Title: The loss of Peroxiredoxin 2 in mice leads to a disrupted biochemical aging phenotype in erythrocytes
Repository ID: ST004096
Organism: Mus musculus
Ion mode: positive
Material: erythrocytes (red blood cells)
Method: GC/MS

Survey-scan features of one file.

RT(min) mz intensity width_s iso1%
3.37 147.1 8.7e6 1 -
3.37 148.1 1.9e6 1 -
3.37 146.3 1.3e6 1 -
3.37 203.2 1.1e6 1 25
3.37 66.1 6.6e5 1 -
3.37 149.1 6.5e5 1 10
3.37 114.1 5.8e5 1 -
3.37 131.1 5.5e5 1 -
3.38 170.1 4.8e5 1 8
3.38 120.1 4.0e5 1 11
3.39 57.1 5.9e5 2 -
3.39 58.1 1.1e7 1 -
3.39 101.1 7.8e6 1 -
3.39 86.1 4.5e6 1 5
3.39 72.1 3.3e6 2 -
3.39 56.1 1.0e6 2 -
3.39 54.1 3.8e5 2 -
3.41 73.0 2.8e7 1 13
3.41 144.1 1.3e7 1 11
3.41 159.1 7.7e6 1 14
3.41 116.0 5.5e6 1 11
3.41 102.1 4.4e6 1 15
3.41 69.1 3.3e6 1 -
3.41 158.1 2.5e6 1 -
3.41 143.1 1.1e6 1 -
3.41 100.1 1.0e6 2 -
3.41 68.1 9.9e5 1 -
3.41 131.1 6.6e5 1 -
3.41 115.1 5.0e5 1 -
3.41 61.1 4.9e5 1 11
3.41 55.1 4.8e5 2 -
3.41 64.2 4.4e5 1 -
3.41 70.0 2.2e7 1 6
3.41 59.1 1.7e6 1 -
3.41 141.9 4.9e5 1 -
3.41 64.7 4.8e5 1 -
3.41 60.1 4.0e5 1 -
3.42 157.3 4.3e5 2 -
3.44 72.4 1.1e6 3 -
3.45 130.1 4.4e6 1 11
